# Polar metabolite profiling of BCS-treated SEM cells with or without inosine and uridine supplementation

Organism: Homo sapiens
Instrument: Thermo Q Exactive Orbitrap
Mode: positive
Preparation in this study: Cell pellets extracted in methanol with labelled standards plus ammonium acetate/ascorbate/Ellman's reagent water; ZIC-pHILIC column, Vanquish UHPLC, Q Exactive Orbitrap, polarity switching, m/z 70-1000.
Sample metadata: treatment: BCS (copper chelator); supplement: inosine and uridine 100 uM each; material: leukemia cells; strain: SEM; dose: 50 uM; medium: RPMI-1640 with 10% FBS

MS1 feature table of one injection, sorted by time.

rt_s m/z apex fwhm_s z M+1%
503 461.016 2.7e5 15 - -
503 418.960 2.5e5 17 - -
503 157.061 2.4e5 9 - -
503 431.059 2.2e5 6 - -
503 249.060 1.9e5 21 - -
503 364.055 1.6e5 8 - -
503 303.118 1.5e5 11 - -
504 184.142 6.4e5 6 - -
504 136.039 3.9e5 32 - -
504 134.058 2.8e5 17 - -
504 264.071 2.8e5 25 - -
504 742.091 2.3e5 18 - -
504 131.162 2.2e5 14 - -
504 71.072 1.7e5 5 - -
504 374.040 1.7e5 21 - -
504 252.071 1.3e5 7 - -
505 74.024 5.0e5 13 - -
505 291.068 3.6e5 26 - -
505 430.064 3.3e5 15 - -
505 184.095 2.8e5 5 - -
505 284.028 2.4e5 11 - -
505 329.047 2.3e5 7 - -
506 493.110 8.0e5 13 1 23
506 551.073 5.6e5 19 - -
506 184.045 5.1e5 6 - -
508 305.049 3.4e5 7 - -
508 414.104 3.4e5 10 - -
508 396.094 2.5e5 25 - -
508 377.028 2.4e5 29 - -
509 507.113 7.2e5 13 - -
509 155.042 5.7e5 9 - -
509 172.060 4.3e5 24 - -
509 71.073 4.0e5 14 - -
509 166.062 3.6e5 21 - -
509 158.154 3.5e5 18 - -
509 136.021 3.4e5 7 - -
509 131.085 2.6e5 132 - -
509 227.102 2.1e5 13 - -
510 375.040 8.4e5 34 1 29
510 368.090 8.0e5 15 - -
510 509.113 5.0e5 17 - -
510 102.128 4.4e5 9 - -
511 339.107 6.8e5 10 - -
511 184.056 6.1e5 21 - -
511 222.029 6.0e5 11 - -
511 106.086 3.5e5 15 - -
511 80.973 2.8e5 13 - -
511 566.105 2.8e5 8 - -
512 107.065 5.5e5 9 - -
512 146.165 4.9e5 8 - -
512 114.091 3.5e5 95 - -
512 416.066 3.0e5 19 - -
512 260.076 2.9e5 9 - -
512 75.031 2.7e5 7 - -
513 153.071 6.1e5 11 - -
513 184.104 4.1e5 9 - -
513 130.059 3.9e5 8 - -
513 85.052 3.7e5 10 - -
513 80.049 3.6e5 15 - -
513 375.091 3.3e5 30 - -
513 409.089 3.0e5 19 - -
513 153.077 2.7e5 9 - -
513 82.065 1.8e5 5 - -
514 187.080 3.5e5 18 - -
514 399.130 2.8e5 8 - -
516 184.087 7.5e5 22 - -
516 130.091 5.0e5 8 - -
516 238.045 2.8e5 11 - -
517 186.052 5.4e5 19 - -
517 184.099 4.9e5 23 - -
517 131.056 2.8e5 15 - -
517 125.071 1.6e5 36 - -
517 414.105 1.5e5 6 - -
518 184.094 3.9e5 31 - -
518 426.103 2.6e5 13 - -
518 355.068 2.2e5 19 - -
518 664.460 2.1e5 15 - -
518 428.103 2.0e5 14 - -
519 86.096 6.8e5 15 - -
519 79.043 2.6e5 15 - -
520 184.057 6.2e5 17 - -
520 220.081 5.2e5 28 - -
520 710.115 4.9e5 11 1 33
520 176.055 3.9e5 14 - -
520 345.105 3.2e5 16 - -
520 205.086 3.1e5 29 - -
520 198.053 2.7e5 13 - -
520 130.123 2.5e5 38 - -
521 691.137 7.3e5 14 1 29
521 392.062 4.2e5 14 - -
521 411.076 2.8e5 28 - -
521 576.410 2.6e5 7 - -
521 244.165 2.3e5 22 - -
521 337.093 1.7e5 7 - -
521 76.458 1.1e5 9 - -
522 144.065 7.9e5 21 - -
522 148.014 4.1e5 10 - -
522 163.079 2.7e5 21 - -
522 130.011 2.6e5 17 - -
522 466.099 2.1e5 7 - -
522 478.084 2.1e5 11 - -
522 200.164 1.1e5 14 - -
524 309.078 5.5e5 16 - -
524 532.385 2.1e5 17 - -
524 340.988 2.1e5 13 - -
524 433.330 1.6e5 9 - -
525 442.037 2.5e5 14 - -
525 376.026 2.4e5 16 - -
525 543.025 2.4e5 20 - -
525 120.044 2.2e5 54 - -
525 810.598 2.1e5 54 - -
525 160.080 1.8e5 18 - -
525 193.158 1.8e5 26 - -
525 630.082 1.6e5 8 - -
526 88.039 7.8e5 23 - -
526 400.147 6.4e5 24 - -
526 530.055 4.2e5 18 - -
526 160.060 2.4e5 23 - -
526 272.999 2.1e5 13 - -
526 505.372 1.8e5 11 - -
526 430.036 1.8e5 9 - -
526 400.253 1.6e5 74 - -
526 746.569 1.0e5 10 - -
527 505.030 5.2e5 11 - -
527 123.100 1.9e5 92 - -
527 163.075 1.6e5 63 - -
527 126.266 1.6e5 10 - -
527 312.114 1.4e5 7 - -
527 401.070 1.2e5 8 - -
527 147.055 9.6e4 11 - -
528 184.090 3.7e5 23 - -
528 716.155 1.9e5 8 - -
528 356.086 1.7e5 10 - -
528 121.045 1.7e5 20 - -
528 504.769 1.6e5 13 - -
529 320.073 3.8e5 14 - -
529 298.039 3.2e5 32 - -
529 620.435 1.8e5 86 - -
529 184.041 1.8e5 23 - -
529 129.066 1.5e5 36 - -
529 278.063 1.2e5 7 - -
529 71.939 1.1e5 9 - -
529 87.044 1.0e5 15 - -
530 92.046 4.6e5 20 - -
530 263.054 2.7e5 18 - -
530 378.069 2.2e5 15 - -
530 746.604 1.7e5 74 - -
530 148.073 1.6e5 14 - -
530 155.010 1.4e5 15 - -
532 148.054 4.6e5 18 - -
532 420.085 4.0e5 15 - -
532 448.047 2.4e5 16 - -
532 250.998 2.1e5 9 - -
532 379.086 1.3e5 13 - -
532 138.054 1.2e5 9 - -
532 77.027 1.1e5 11 - -
532 295.085 9.9e4 13 - -
533 477.081 7.0e5 23 1 20
533 454.118 6.7e5 21 - -
533 251.185 2.2e5 75 - -
533 395.994 2.1e5 8 - -
533 460.203 2.1e5 92 - -
533 261.071 2.0e5 13 - -
533 310.111 2.0e5 46 - -
533 96.044 1.6e5 38 - -
533 215.016 1.5e5 7 - -
533 198.149 1.4e5 187 - -
534 321.092 8.3e5 21 1 17
534 409.076 4.6e5 32 - -
534 345.034 4.0e5 9 - -
534 148.109 2.9e5 18 - -
534 357.038 2.7e5 17 - -
534 309.226 2.6e5 34 - -
534 336.140 2.5e5 17 - -
534 71.073 1.8e5 13 - -
534 256.175 1.4e5 26 - -
534 283.078 1.3e5 7 - -
534 506.256 1.2e5 16 - -
535 364.072 2.3e5 14 - -
535 321.045 2.2e5 18 - -
535 130.090 2.0e5 18 - -
535 300.201 1.6e5 43 - -
535 114.055 1.6e5 97 - -
535 382.042 1.5e5 10 - -
535 703.573 1.2e5 25 - -
535 413.021 1.1e5 18 - -
535 774.599 1.1e5 22 - -
535 415.097 1.0e5 9 - -
535 305.086 9.5e4 10 - -
536 90.091 2.8e5 67 - -
536 663.452 2.5e5 24 - -
536 264.047 2.0e5 37 - -
536 263.049 1.8e5 21 - -
536 422.337 1.3e5 10 - -
536 455.122 1.3e5 18 - -
536 172.080 1.0e5 13 - -
536 708.488 9.4e4 5 - -
537 584.145 7.8e5 15 1 32
537 489.114 7.3e5 13 - -
537 383.038 5.8e5 14 - -
537 463.088 5.3e5 16 - -
537 148.055 5.0e5 14 - -
537 329.061 4.1e5 39 - -
537 229.199 3.6e5 142 - -
537 123.055 3.0e5 90 - -
537 352.320 2.9e5 175 - -
537 354.336 2.6e5 39 - -
537 164.143 2.0e5 56 - -
537 155.106 1.8e5 22 - -
537 275.135 1.8e5 13 - -
537 379.020 1.4e5 9 - -
537 399.012 1.3e5 6 - -
537 199.144 1.3e5 20 - -
537 407.081 1.3e5 10 - -
537 811.602 1.1e5 9 - -
537 389.070 1.0e5 13 - -
539 301.052 7.4e5 32 - -
539 136.112 2.6e5 195 - -
539 475.048 2.3e5 16 - -
539 486.126 1.2e5 13 - -
539 290.268 1.1e5 23 - -
539 419.111 1.0e5 12 - -
539 681.480 9.2e4 10 - -
540 138.055 4.3e5 6 - -
540 446.068 2.5e5 28 - -
540 184.097 1.7e5 22 - -
540 774.633 1.7e5 29 - -
540 732.551 1.7e5 67 - -
541 238.091 1.6e5 24 - -
541 430.040 1.6e5 23 - -
541 377.166 1.5e5 123 - -
541 185.092 1.5e5 18 - -
541 482.405 1.5e5 51 - -
541 438.378 1.3e5 52 - -
541 321.064 1.2e5 23 - -
541 97.028 1.1e5 6 - -
541 626.036 1.1e5 7 - -
541 342.043 1.1e5 13 - -
541 812.613 1.1e5 14 - -
541 153.071 1.1e5 7 - -
541 242.065 1.1e5 12 - -
542 205.082 3.2e5 28 - -
542 325.042 3.0e5 15 - -
542 151.096 1.6e5 28 - -
542 128.071 1.6e5 57 - -
542 722.507 1.5e5 93 - -
542 450.005 1.0e5 12 - -
542 200.164 8.7e4 8 - -
542 100.039 8.0e4 12 - -
543 461.358 6.3e5 335 - -
543 335.058 5.0e5 35 1 21
543 302.086 3.3e5 16 - -
543 130.056 2.2e5 16 - -
543 212.043 2.2e5 15 - -
543 152.034 1.2e5 22 - -
543 156.102 9.9e4 15 - -
544 450.018 3.7e5 35 - -
544 350.088 2.7e5 14 - -
544 790.621 1.6e5 60 - -
544 91.054 1.6e5 112 - -
544 755.138 1.4e5 10 - -
545 86.096 3.0e5 24 - -
545 422.035 2.6e5 17 - -
547 625.114 4.5e5 17 1 21
547 205.090 2.9e5 16 - -
547 462.361 2.3e5 38 - -
547 184.094 1.6e5 7 - -
547 734.567 1.4e5 30 - -
547 164.128 9.7e4 17 - -
548 166.063 2.5e5 9 - -
548 184.003 2.5e5 10 - -
548 139.058 1.3e5 16 - -
548 400.305 9.7e4 14 - -
549 405.009 3.8e5 15 - -
549 260.052 2.0e5 13 - -
549 297.134 1.5e5 60 - -
549 123.080 1.2e5 31 - -
550 320.108 3.9e5 21 - -
550 787.602 3.3e5 82 - -
550 615.153 3.0e5 13 - -
550 126.055 2.2e5 27 - -
550 331.065 2.2e5 28 - -
550 166.014 1.9e5 22 - -
550 283.174 1.5e5 8 - -
550 123.092 1.5e5 31 - -
550 412.389 1.5e5 21 - -
550 444.331 1.5e5 138 - -
550 445.382 1.3e5 17 - -
550 270.148 1.2e5 22 - -
550 322.294 1.0e5 17 - -
551 324.058 1.9e5 12 - -
551 428.139 1.9e5 29 - -
551 652.051 1.8e5 18 - -
551 680.478 1.8e5 68 - -
551 811.603 1.2e5 9 - -
551 368.118 1.1e5 24 - -
551 132.077 1.0e5 13 - -
552 166.064 3.4e5 14 - -
552 308.097 2.6e5 37 - -
552 417.044 2.4e5 30 - -
552 276.118 2.3e5 24 - -
552 184.100 1.8e5 15 - -
552 178.159 1.8e5 51 - -
552 184.089 1.7e5 7 - -
552 392.118 1.4e5 13 - -
552 127.039 1.4e5 20 - -
552 179.064 1.3e5 16 - -
552 377.051 1.1e5 8 - -
554 239.066 4.6e5 24 - -
554 457.303 2.6e5 340 - -
554 72.044 1.9e5 26 - -
554 340.027 1.6e5 22 - -
554 602.156 1.3e5 21 - -
554 708.487 1.1e5 22 - -
554 185.055 8.2e4 15 - -
555 412.088 3.1e5 28 - -
555 255.064 2.5e5 15 - -
555 336.325 2.5e5 175 - -
555 190.071 2.4e5 22 - -
555 190.108 1.9e5 61 - -
555 351.091 1.8e5 27 - -
555 219.057 1.6e5 90 - -
555 424.108 1.3e5 15 - -
555 410.129 1.3e5 31 - -
555 814.628 1.1e5 14 - -
555 420.319 1.1e5 15 - -
556 271.044 2.6e5 28 - -
556 243.049 2.6e5 37 - -
556 211.169 1.6e5 115 - -
556 526.431 1.2e5 23 - -
556 218.066 1.1e5 10 - -
557 757.087 3.5e5 13 - -
557 365.105 2.9e5 31 - -
557 424.088 2.9e5 22 - -
557 301.066 2.7e5 15 - -
557 403.304 2.5e5 52 - -
557 721.505 2.4e5 58 - -
557 255.008 2.1e5 36 - -
557 380.167 2.0e5 105 - -
557 166.127 1.5e5 14 - -
557 152.034 1.3e5 82 - -
557 303.081 1.2e5 14 - -
557 159.029 1.2e5 29 - -
557 384.093 1.1e5 6 - -
557 326.079 1.1e5 16 - -
557 140.034 9.8e4 8 - -
557 253.066 7.6e4 13 - -
558 167.068 1.7e5 17 - -
558 188.091 1.6e5 44 - -
558 197.044 1.5e5 25 - -
558 312.114 1.2e5 85 - -
558 71.939 1.1e5 89 - -
558 330.102 1.1e5 7 - -
558 190.050 1.0e5 12 - -
558 213.159 1.0e5 8 - -
559 137.046 5.6e5 14 - -
559 649.464 3.1e5 109 - -
559 490.140 2.9e5 21 - -
559 277.138 2.6e5 12 - -
559 178.071 2.4e5 62 - -
559 347.096 1.9e5 16 - -
559 306.082 1.7e5 28 - -
559 436.108 1.6e5 41 - -
559 100.039 1.5e5 28 - -
559 256.030 1.4e5 16 - -
559 321.079 1.3e5 35 - -
559 583.092 1.2e5 15 - -
559 308.069 1.2e5 36 - -
560 325.076 7.0e5 27 - -
560 129.018 6.7e5 28 - -
560 324.092 6.3e5 28 - -
560 128.034 6.2e5 32 - -
560 348.069 4.7e5 28 - -
560 132.029 4.5e5 20 - -
560 381.042 3.3e5 30 - -
560 235.092 3.0e5 20 - -
560 241.031 2.6e5 17 - -
560 211.045 2.6e5 16 - -
560 216.050 2.5e5 22 - -
560 415.028 1.7e5 17 - -
560 323.108 1.6e5 15 - -
560 155.045 1.6e5 112 - -
560 445.097 1.4e5 10 - -
560 151.096 1.3e5 274 - -
560 197.055 1.3e5 20 - -
560 121.069 1.3e5 27 - -
560 201.039 1.0e5 14 - -
560 166.081 1.0e5 5 - -
560 142.050 9.6e4 9 - -
560 123.092 9.2e4 8 - -
562 146.045 5.6e5 23 - -
562 215.055 5.2e5 17 - -
562 157.013 4.6e5 15 - -
562 245.065 4.2e5 28 - -
562 279.070 3.2e5 58 - -
562 187.071 2.0e5 14 - -
562 425.053 1.9e5 10 - -
562 193.034 1.9e5 15 - -
562 451.119 1.8e5 22 - -
562 361.076 1.8e5 23 - -
